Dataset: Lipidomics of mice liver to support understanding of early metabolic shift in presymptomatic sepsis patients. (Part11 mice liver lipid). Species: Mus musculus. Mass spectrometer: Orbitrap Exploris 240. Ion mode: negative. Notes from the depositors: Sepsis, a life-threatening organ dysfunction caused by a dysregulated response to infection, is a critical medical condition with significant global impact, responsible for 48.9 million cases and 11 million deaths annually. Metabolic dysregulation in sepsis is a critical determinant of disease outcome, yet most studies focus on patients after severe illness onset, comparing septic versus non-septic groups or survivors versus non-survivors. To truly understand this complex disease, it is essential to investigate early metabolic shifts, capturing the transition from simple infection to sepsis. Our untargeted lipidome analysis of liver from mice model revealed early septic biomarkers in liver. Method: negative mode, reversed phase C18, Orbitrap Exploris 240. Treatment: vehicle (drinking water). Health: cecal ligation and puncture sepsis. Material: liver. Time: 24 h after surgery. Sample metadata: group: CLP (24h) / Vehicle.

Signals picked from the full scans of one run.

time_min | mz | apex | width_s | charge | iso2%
6.82 | 908.518 | 3.8e5 | 12 | - | -
6.82 | 729.507 | 2.7e5 | 10 | 1 | -
6.82 | 607.328 | 2.4e5 | 31 | 1 | -
6.82 | 868.465 | 1.5e5 | 9 | 1 | -
6.82 | 972.490 | 1.3e5 | 12 | - | -
6.82 | 465.247 | 1.3e5 | 24 | - | -
6.82 | 904.526 | 1.3e5 | 11 | - | -
6.82 | 936.533 | 1.3e5 | 12 | - | -
6.82 | 1184.482 | 1.1e5 | 15 | - | -
6.82 | 318.023 | 9.9e4 | 14 | - | -
6.83 | 803.105 | 3.5e5 | 8 | 1 | 70
6.83 | 996.492 | 1.4e5 | 12 | 1 | -
6.83 | 565.281 | 1.1e5 | 31 | - | -
6.84 | 867.549 | 4.3e5 | 12 | 1 | -
6.84 | 1002.507 | 2.3e5 | 12 | 1 | -
6.84 | 1054.522 | 1.7e5 | 13 | - | -
6.84 | 1032.528 | 1.7e5 | 10 | 1 | 51
6.84 | 1064.480 | 1.5e5 | 13 | 1 | -
6.84 | 1041.486 | 1.5e5 | 11 | 1 | -
6.84 | 1109.473 | 9.7e4 | 4 | - | -
6.84 | 1112.481 | 9.0e4 | 12 | - | -
6.84 | 801.126 | 7.9e4 | 6 | 1 | -
6.85 | 970.492 | 2.6e5 | 12 | - | -
6.85 | 1178.462 | 2.1e5 | 13 | - | -
6.85 | 1038.480 | 2.0e5 | 13 | - | -
6.85 | 1055.533 | 1.9e5 | 11 | - | -
6.85 | 929.132 | 7.5e4 | 6 | - | -
6.86 | 1116.493 | 3.4e5 | 13 | 1 | 20
6.86 | 814.560 | 3.4e5 | 13 | - | -
6.86 | 976.505 | 1.7e5 | 12 | 1 | -
6.86 | 910.514 | 1.3e5 | 9 | - | -
6.86 | 1132.467 | 1.2e5 | 7 | 1 | -
6.86 | 947.178 | 1.1e5 | 22 | - | -
6.86 | 1106.468 | 1.0e5 | 14 | 1 | 61
6.86 | 877.127 | 8.6e4 | 5 | - | -
6.86 | 467.189 | 7.6e4 | 16 | - | -
6.87 | 252.997 | 2.6e5 | 20 | - | -
6.87 | 1007.148 | 1.3e5 | 7 | 1 | 96
6.87 | 931.132 | 8.2e4 | 8 | 1 | -
6.87 | 257.955 | 8.0e4 | 19 | - | -
6.88 | 750.529 | 1.3e5 | 7 | - | -
6.88 | 1246.450 | 8.6e4 | 16 | 1 | -
6.90 | 271.007 | 1.8e5 | 24 | - | -
6.90 | 239.949 | 1.3e5 | 9 | - | -
6.90 | 225.897 | 1.1e5 | 8 | - | -
6.90 | 512.166 | 9.3e4 | 18 | - | -
6.91 | 229.920 | 1.1e5 | 18 | - | -
6.91 | 271.921 | 8.5e4 | 18 | - | -
6.91 | 231.917 | 7.6e4 | 18 | - | -
6.92 | 204.974 | 2.4e5 | 26 | - | -
6.92 | 263.889 | 1.0e5 | 20 | - | -
6.92 | 308.908 | 9.0e4 | 21 | - | -
6.93 | 313.054 | 8.4e4 | 22 | - | -
6.94 | 341.049 | 4.4e5 | 22 | 1 | -
6.95 | 348.984 | 7.4e4 | 16 | - | -
6.96 | 254.957 | 2.1e5 | 17 | - | -
6.96 | 211.949 | 8.6e4 | 27 | - | -
6.96 | 248.960 | 8.4e4 | 24 | - | -
6.96 | 543.224 | 8.3e4 | 14 | - | -
6.97 | 228.960 | 2.6e5 | 24 | - | -
6.97 | 306.937 | 1.5e5 | 23 | - | -
6.97 | 928.539 | 1.4e5 | 8 | 1 | -
6.98 | 502.137 | 1.6e5 | 22 | - | -
6.98 | 885.550 | 9.2e4 | 8 | 1 | -
6.98 | 709.482 | 7.4e4 | 13 | 1 | -
6.99 | 1006.533 | 3.7e5 | 10 | 1 | 21
6.99 | 762.507 | 3.0e5 | 9 | 1 | -
6.99 | 1075.524 | 1.5e5 | 9 | - | -
6.99 | 1055.462 | 8.8e4 | 9 | 1 | -
6.99 | 1018.489 | 8.5e4 | 9 | 1 | 41
7.00 | 918.481 | 4.2e5 | 9 | - | -
7.00 | 893.564 | 9.2e4 | 10 | 1 | -
7.00 | 954.477 | 8.0e4 | 9 | 1 | -
7.00 | 1136.490 | 7.9e4 | 11 | - | -
7.00 | 872.484 | 7.7e4 | 7 | 1 | -
7.02 | 950.497 | 1.2e5 | 7 | 1 | -
7.02 | 1142.509 | 9.9e4 | 11 | - | -
7.03 | 866.546 | 2.2e5 | 10 | - | -
7.03 | 946.569 | 1.5e5 | 9 | 1 | -
7.03 | 229.874 | 1.4e5 | 23 | - | -
7.03 | 1054.457 | 1.1e5 | 11 | - | -
7.03 | 504.135 | 1.1e5 | 18 | - | -
7.03 | 992.486 | 1.0e5 | 9 | - | -
7.03 | 1116.426 | 8.5e4 | 8 | - | -
7.04 | 986.469 | 2.5e5 | 9 | 1 | -
7.04 | 924.498 | 2.2e5 | 8 | 1 | 22
7.04 | 1074.521 | 2.1e5 | 10 | - | -
7.04 | 919.486 | 2.1e5 | 8 | 1 | -
7.04 | 892.488 | 1.1e5 | 8 | 1 | 51
7.04 | 932.496 | 1.1e5 | 9 | 1 | -
7.05 | 219.845 | 4.3e5 | 20 | - | -
7.05 | 712.492 | 2.0e5 | 8 | 1 | 19
7.05 | 1048.439 | 9.5e4 | 7 | 1 | 31
7.06 | 492.109 | 1.1e5 | 20 | - | -
7.07 | 494.106 | 9.5e4 | 20 | - | -
7.08 | 221.842 | 2.9e5 | 20 | - | -
7.08 | 372.901 | 1.7e5 | 20 | - | -
7.09 | 261.892 | 1.2e5 | 20 | - | -
7.09 | 274.960 | 8.4e4 | 20 | - | -
7.10 | 242.943 | 3.5e5 | 20 | - | -
7.12 | 207.837 | 2.5e5 | 11 | - | -
7.12 | 205.840 | 2.3e5 | 12 | - | -
7.12 | 215.868 | 2.2e5 | 20 | - | -
7.12 | 217.866 | 1.1e5 | 20 | - | -
7.12 | 212.911 | 1.1e5 | 13 | - | -
7.12 | 209.834 | 9.0e4 | 7 | - | -
7.12 | 321.904 | 7.4e4 | 20 | - | -
7.13 | 294.885 | 1.1e5 | 19 | - | -
7.13 | 248.900 | 1.1e5 | 20 | - | -
7.13 | 888.059 | 9.9e4 | 5 | - | -
7.13 | 638.834 | 7.6e4 | 12 | - | -
7.14 | 288.936 | 2.4e5 | 21 | - | -
7.14 | 255.822 | 1.4e5 | 19 | - | -
7.14 | 257.819 | 1.4e5 | 19 | - | -
7.14 | 502.859 | 1.2e5 | 18 | - | -
7.14 | 434.872 | 1.1e5 | 19 | - | -
7.15 | 898.087 | 3.6e5 | 6 | 1 | 46
7.15 | 896.089 | 3.1e5 | 5 | 1 | -
7.15 | 701.297 | 1.9e5 | 7 | 1 | 28
7.15 | 790.539 | 1.7e5 | 8 | 1 | 18
7.15 | 844.531 | 1.6e5 | 7 | 1 | 12
7.15 | 508.876 | 1.4e5 | 19 | - | -
7.15 | 378.918 | 1.3e5 | 11 | - | -
7.15 | 576.863 | 7.6e4 | 18 | - | -
7.16 | 906.118 | 2.7e5 | 7 | 1 | 86
7.16 | 440.889 | 2.4e5 | 20 | - | -
7.16 | 310.931 | 2.0e5 | 20 | - | -
7.16 | 859.198 | 1.6e5 | 6 | 1 | 59
7.16 | 570.846 | 1.1e5 | 19 | - | -
7.16 | 732.497 | 1.0e5 | 7 | 1 | -
7.16 | 937.176 | 8.7e4 | 7 | 1 | -
7.17 | 901.245 | 8.8e4 | 5 | 1 | -
7.18 | 916.147 | 8.1e4 | 6 | 1 | 82
7.18 | 910.114 | 8.0e4 | 5 | 1 | -
7.19 | 1005.494 | 1.8e5 | 7 | 1 | -
7.19 | 906.501 | 9.0e4 | 7 | - | -
7.20 | 1099.463 | 1.6e5 | 4 | - | -
7.20 | 1089.512 | 1.6e5 | 4 | - | -
7.20 | 1151.480 | 1.5e5 | 6 | 1 | 55
7.20 | 1167.447 | 1.4e5 | 3 | - | -
7.20 | 973.522 | 1.2e5 | 6 | - | -
7.20 | 1235.436 | 9.9e4 | 3 | - | -
7.20 | 1073.466 | 8.4e4 | 5 | - | -
7.20 | 1105.482 | 7.6e4 | 3 | - | -
7.21 | 622.466 | 2.7e5 | 4 | 1 | -
7.21 | 554.479 | 2.7e5 | 6 | 1 | -
7.21 | 571.469 | 2.0e5 | 4 | - | -
7.21 | 817.158 | 1.9e5 | 6 | 1 | 64
7.21 | 544.450 | 1.5e5 | 5 | 1 | -
7.21 | 1037.495 | 1.4e5 | 5 | - | -
7.21 | 945.509 | 1.1e5 | 5 | - | -
7.21 | 893.155 | 8.6e4 | 5 | - | -
7.22 | 983.516 | 4.0e5 | 6 | 1 | -
7.22 | 585.328 | 3.7e5 | 8 | 1 | 16
7.22 | 969.510 | 2.5e5 | 6 | 1 | -
7.22 | 943.508 | 2.2e5 | 6 | - | -
7.22 | 343.994 | 1.9e5 | 13 | - | -
7.22 | 999.528 | 1.5e5 | 5 | 1 | -
7.22 | 727.107 | 1.1e5 | 6 | - | -
7.22 | 993.474 | 1.1e5 | 3 | - | -
7.22 | 1027.479 | 1.1e5 | 4 | - | -
7.22 | 1092.491 | 8.3e4 | 4 | - | -
7.24 | 985.471 | 1.9e5 | 5 | - | -
7.24 | 223.028 | 1.9e5 | 8 | - | -
7.24 | 1030.469 | 1.2e5 | 5 | 1 | -
7.24 | 221.391 | 1.0e5 | 7 | - | -
7.24 | 1087.482 | 8.4e4 | 5 | - | -
7.24 | 863.162 | 7.9e4 | 5 | - | -
7.25 | 377.272 | 1.8e5 | 21 | - | -
7.25 | 879.527 | 1.4e5 | 12 | - | -
7.25 | 297.047 | 1.3e5 | 7 | - | -
7.25 | 914.457 | 9.6e4 | 17 | - | -
7.25 | 992.468 | 9.4e4 | 5 | - | -
7.25 | 371.066 | 9.1e4 | 6 | - | -
7.26 | 231.932 | 3.2e5 | 8 | - | -
7.26 | 297.153 | 1.6e5 | 23 | - | -
7.26 | 861.550 | 1.1e5 | 6 | - | -
7.26 | 963.538 | 9.8e4 | 5 | - | -
7.26 | 894.156 | 9.2e4 | 5 | - | -
7.27 | 817.534 | 2.4e5 | 13 | - | -
7.27 | 907.433 | 1.4e5 | 14 | - | -
7.27 | 449.312 | 1.2e5 | 12 | - | -
7.27 | 941.544 | 1.2e5 | 3 | - | -
7.27 | 227.496 | 1.1e5 | 10 | - | -
7.27 | 902.590 | 1.1e5 | 9 | - | -
7.27 | 265.148 | 9.1e4 | 13 | - | -
7.28 | 491.359 | 4.5e5 | 14 | - | -
7.28 | 862.432 | 2.2e5 | 8 | 1 | -
7.28 | 825.503 | 1.6e5 | 8 | - | -
7.29 | 203.074 | 2.1e5 | 10 | - | -
7.29 | 877.492 | 1.9e5 | 11 | - | -
7.29 | 277.184 | 1.2e5 | 14 | - | -
7.29 | 313.078 | 1.1e5 | 10 | - | -
7.30 | 846.469 | 3.5e5 | 10 | - | -
7.30 | 685.481 | 3.2e5 | 20 | 1 | -
7.30 | 421.226 | 2.7e5 | 12 | - | -
7.30 | 949.440 | 1.4e5 | 9 | 1 | -
7.30 | 910.439 | 1.3e5 | 12 | - | -
7.30 | 291.200 | 1.2e5 | 12 | - | -
7.31 | 201.071 | 1.8e5 | 12 | - | -
7.31 | 862.480 | 8.9e4 | 6 | - | -
7.33 | 911.570 | 2.6e5 | 7 | 1 | -
7.33 | 492.361 | 2.1e5 | 13 | - | -
7.33 | 908.438 | 1.6e5 | 9 | 1 | -
7.33 | 586.330 | 1.0e5 | 4 | - | -
7.33 | 893.156 | 8.5e4 | 5 | - | -
7.34 | 896.487 | 2.8e5 | 12 | - | -
7.34 | 818.531 | 2.4e5 | 12 | 1 | -
7.34 | 878.523 | 2.1e5 | 10 | - | -
7.34 | 940.540 | 1.9e5 | 8 | 1 | -
7.34 | 803.196 | 1.7e5 | 8 | 1 | -
7.34 | 963.538 | 1.5e5 | 8 | - | -
7.34 | 974.464 | 1.2e5 | 4 | - | -
7.34 | 877.215 | 9.6e4 | 15 | - | -
7.34 | 967.477 | 9.3e4 | 7 | - | -
7.34 | 960.538 | 9.1e4 | 3 | - | -
7.35 | 860.475 | 4.1e5 | 12 | 1 | -
7.35 | 876.490 | 2.5e5 | 12 | - | -
7.35 | 847.478 | 2.2e5 | 12 | - | -
7.35 | 925.486 | 2.0e5 | 12 | - | -
7.35 | 946.491 | 1.2e5 | 7 | - | -
7.35 | 916.433 | 1.1e5 | 8 | - | -
7.35 | 944.475 | 1.0e5 | 7 | - | -
7.35 | 888.452 | 9.2e4 | 7 | - | -
7.35 | 1040.484 | 8.6e4 | 9 | - | -
7.36 | 820.466 | 3.2e5 | 11 | 1 | 42
7.36 | 910.523 | 1.9e5 | 12 | - | -
7.36 | 884.519 | 1.5e5 | 12 | - | -
7.36 | 1090.412 | 1.2e5 | 9 | 1 | -
7.38 | 1024.504 | 3.4e5 | 15 | 1 | -
7.38 | 962.535 | 3.0e5 | 14 | - | -
7.38 | 1028.439 | 1.9e5 | 6 | 1 | -
7.38 | 897.491 | 1.8e5 | 12 | - | -
7.38 | 1014.481 | 8.3e4 | 5 | - | -
7.38 | 1096.429 | 7.6e4 | 5 | - | -
7.39 | 843.550 | 1.9e5 | 14 | 1 | -
7.39 | 1022.423 | 1.8e5 | 13 | 1 | -
7.39 | 882.452 | 1.8e5 | 8 | 1 | -
7.39 | 1086.476 | 1.4e5 | 16 | - | -
7.39 | 746.512 | 9.1e4 | 8 | - | -
7.39 | 1031.535 | 8.5e4 | 8 | - | -
7.39 | 966.409 | 7.5e4 | 5 | - | -
7.40 | 966.471 | 1.3e5 | 7 | - | -
7.40 | 1092.493 | 1.1e5 | 9 | 1 | -
7.40 | 978.508 | 8.2e4 | 8 | - | -
7.40 | 239.903 | 7.8e4 | 12 | - | -
7.40 | 915.466 | 7.6e4 | 6 | - | -
7.42 | 219.845 | 4.0e5 | 7 | - | -
7.42 | 239.949 | 1.8e5 | 9 | - | -
7.42 | 512.166 | 1.7e5 | 8 | - | -
7.42 | 215.868 | 1.6e5 | 8 | - | -
7.42 | 261.892 | 1.6e5 | 5 | - | -
7.42 | 205.840 | 1.4e5 | 7 | - | -
7.42 | 229.920 | 1.3e5 | 7 | - | -
7.42 | 271.921 | 1.2e5 | 8 | - | -
7.42 | 492.109 | 1.0e5 | 6 | - | -
7.42 | 255.822 | 7.7e4 | 7 | - | -
7.42 | 522.195 | 7.6e4 | 10 | - | -
7.42 | 696.278 | 7.4e4 | 3 | - | -
7.43 | 242.943 | 2.0e5 | 9 | - | -
7.43 | 310.931 | 1.1e5 | 7 | - | -
7.43 | 257.819 | 9.0e4 | 7 | - | -
7.44 | 341.049 | 3.3e5 | 8 | - | -
7.44 | 252.997 | 2.1e5 | 8 | - | -
7.44 | 254.957 | 1.5e5 | 7 | - | -
7.44 | 271.007 | 1.4e5 | 8 | - | -
7.44 | 440.888 | 1.1e5 | 6 | - | -
7.44 | 372.901 | 1.1e5 | 7 | - | -
7.44 | 1051.523 | 8.7e4 | 6 | - | -
7.44 | 378.918 | 8.4e4 | 5 | - | -
7.44 | 348.984 | 7.9e4 | 7 | - | -
7.45 | 920.563 | 4.9e5 | 10 | 1 | -
7.45 | 304.914 | 4.6e5 | 8 | - | -
7.45 | 221.842 | 2.6e5 | 7 | - | -
7.45 | 502.137 | 1.8e5 | 7 | 1 | 61
7.45 | 204.974 | 1.7e5 | 12 | - | -
7.45 | 306.937 | 1.4e5 | 8 | - | -
7.45 | 229.874 | 1.3e5 | 8 | - | -
7.45 | 508.876 | 8.9e4 | 4 | - | -
7.45 | 308.908 | 8.4e4 | 7 | - | -
7.45 | 972.500 | 8.0e4 | 5 | - | -
7.46 | 228.960 | 1.8e5 | 10 | - | -
7.46 | 288.936 | 1.7e5 | 8 | - | -
7.46 | 988.547 | 1.5e5 | 9 | 1 | -
7.46 | 207.837 | 1.4e5 | 8 | - | -
7.46 | 494.106 | 1.1e5 | 5 | - | -
7.46 | 924.075 | 8.7e4 | 3 | - | -
7.46 | 1116.426 | 8.5e4 | 5 | - | -
7.46 | 922.074 | 8.0e4 | 3 | - | -
7.46 | 923.078 | 7.9e4 | 5 | - | -
7.46 | 263.890 | 7.6e4 | 5 | - | -
7.47 | 896.184 | 4.6e5 | 5 | 1 | 67
7.47 | 932.103 | 2.8e5 | 5 | 1 | 68
7.47 | 235.926 | 2.1e5 | 8 | - | -
7.47 | 951.180 | 1.3e5 | 5 | 1 | -
7.47 | 217.866 | 1.1e5 | 9 | - | -
7.47 | 248.960 | 1.0e5 | 10 | - | -
7.47 | 1048.439 | 1.0e5 | 6 | 1 | -
7.47 | 212.911 | 9.3e4 | 10 | - | -
7.47 | 1122.441 | 8.5e4 | 6 | - | -
7.47 | 892.171 | 8.4e4 | 4 | - | -
7.47 | 971.496 | 8.1e4 | 3 | - | -
7.48 | 986.469 | 4.3e5 | 6 | 1 | 19
7.48 | 903.151 | 3.7e5 | 5 | 1 | 76
7.48 | 982.533 | 3.0e5 | 8 | 1 | -
7.48 | 842.546 | 2.1e5 | 8 | - | -
7.48 | 886.490 | 1.9e5 | 4 | - | -
7.48 | 1050.520 | 1.5e5 | 8 | - | -
7.48 | 991.503 | 1.2e5 | 5 | - | -
7.48 | 848.482 | 1.2e5 | 9 | - | -
7.48 | 855.133 | 1.1e5 | 4 | - | -
7.48 | 992.478 | 1.1e5 | 12 | - | -
7.48 | 894.162 | 1.1e5 | 6 | - | -
7.48 | 465.247 | 9.6e4 | 11 | - | -
7.48 | 869.566 | 8.9e4 | 5 | - | -
7.48 | 895.485 | 8.5e4 | 6 | - | -
7.49 | 924.497 | 4.2e5 | 7 | - | -
7.49 | 570.466 | 2.2e5 | 4 | 1 | 25
7.49 | 929.537 | 1.9e5 | 5 | - | -
7.49 | 902.504 | 1.6e5 | 5 | 1 | -
7.49 | 833.512 | 1.5e5 | 6 | - | -
7.49 | 859.186 | 1.5e5 | 5 | 1 | 92
7.49 | 872.486 | 1.4e5 | 5 | - | -
7.49 | 873.495 | 1.3e5 | 5 | 1 | -
7.49 | 962.468 | 1.3e5 | 12 | - | -
7.49 | 1054.454 | 1.3e5 | 5 | 1 | -
7.49 | 926.503 | 1.2e5 | 5 | - | -
7.49 | 597.485 | 1.1e5 | 6 | - | -
7.49 | 922.569 | 1.0e5 | 8 | - | -
7.49 | 853.136 | 1.0e5 | 4 | - | -
7.49 | 467.190 | 8.0e4 | 9 | - | -
7.51 | 648.482 | 3.9e5 | 5 | 1 | -
7.51 | 864.573 | 3.1e5 | 6 | 1 | -
7.51 | 249.978 | 2.6e5 | 35 | - | -
7.51 | 950.492 | 2.5e5 | 16 | 1 | -
7.51 | 1068.494 | 1.4e5 | 5 | - | -
7.51 | 815.504 | 9.5e4 | 5 | - | -
7.51 | 734.534 | 8.0e4 | 3 | - | -
7.52 | 815.178 | 3.8e5 | 8 | - | -
7.52 | 922.501 | 2.8e5 | 10 | - | -
7.52 | 671.100 | 1.5e5 | 4 | 1 | -
7.52 | 655.067 | 1.2e5 | 7 | - | -
7.52 | 931.151 | 9.7e4 | 5 | - | -
7.52 | 790.577 | 7.5e4 | 5 | - | -
7.53 | 816.179 | 3.9e5 | 6 | - | -
7.53 | 994.492 | 9.8e4 | 7 | - | -
7.53 | 984.532 | 9.5e4 | 8 | - | -
7.54 | 653.088 | 1.3e5 | 7 | 1 | -
7.54 | 1063.480 | 1.1e5 | 7 | - | -
7.54 | 895.161 | 8.9e4 | 7 | - | -
7.55 | 201.071 | 2.9e5 | 12 | - | -
7.55 | 878.591 | 1.7e5 | 14 | - | -
7.57 | 745.566 | 2.1e5 | 9 | - | -
7.57 | 203.074 | 2.0e5 | 14 | - | -
7.57 | 952.492 | 1.3e5 | 13 | - | -
7.57 | 200.894 | 1.0e5 | 10 | - | -
7.57 | 937.543 | 9.1e4 | 10 | - | -
7.57 | 686.154 | 8.6e4 | 8 | - | -
7.59 | 939.480 | 8.2e4 | 11 | - | -
7.60 | 608.330 | 1.3e5 | 19 | - | -
7.60 | 200.637 | 1.1e5 | 10 | - | -
7.60 | 956.489 | 9.9e4 | 8 | - | -
7.60 | 200.889 | 7.4e4 | 7 | - | -
7.62 | 742.537 | 3.8e5 | 10 | 1 | -
7.62 | 200.643 | 2.1e5 | 9 | - | -
7.62 | 685.150 | 1.4e5 | 8 | - | -
7.63 | 886.518 | 4.8e5 | 12 | - | -
7.63 | 757.190 | 2.6e5 | 6 | 1 | -
7.63 | 836.545 | 1.6e5 | 7 | 1 | -
7.63 | 445.085 | 1.5e5 | 8 | - | -
7.63 | 642.108 | 1.2e5 | 6 | - | -
7.63 | 227.495 | 1.1e5 | 12 | - | -
7.64 | 819.550 | 5.0e5 | 22 | - | -
7.64 | 936.539 | 2.1e5 | 14 | - | -
7.64 | 1008.540 | 1.8e5 | 12 | - | -
7.64 | 993.485 | 1.7e5 | 11 | - | -
7.64 | 802.406 | 1.4e5 | 11 | - | -
7.65 | 593.122 | 2.7e5 | 10 | 1 | -
7.65 | 505.051 | 2.1e5 | 7 | 1 | 38
7.65 | 989.493 | 1.5e5 | 12 | - | -
7.65 | 948.491 | 1.5e5 | 16 | 1 | -
7.65 | 1017.489 | 1.3e5 | 12 | - | -
7.65 | 522.195 | 1.1e5 | 6 | - | -
7.65 | 877.578 | 1.1e5 | 5 | - | -
7.65 | 313.079 | 1.0e5 | 9 | - | -
7.66 | 916.540 | 3.8e5 | 13 | - | -
7.66 | 207.976 | 3.4e5 | 20 | - | -
7.66 | 607.328 | 3.3e5 | 15 | - | -
7.66 | 871.182 | 2.0e5 | 10 | - | -
7.66 | 829.193 | 1.4e5 | 6 | 1 | 37
7.66 | 641.107 | 1.4e5 | 9 | - | -
7.66 | 759.190 | 1.1e5 | 7 | - | -
7.66 | 417.207 | 7.7e4 | 5 | - | -
7.67 | 874.161 | 2.2e5 | 7 | 1 | 46
7.67 | 902.112 | 2.1e5 | 7 | 1 | 58
7.67 | 1061.474 | 1.2e5 | 9 | - | -
7.67 | 994.493 | 9.5e4 | 5 | - | -
7.67 | 535.289 | 9.0e4 | 9 | - | -
7.68 | 887.527 | 3.2e5 | 14 | - | -
7.68 | 922.492 | 3.0e5 | 6 | 1 | -
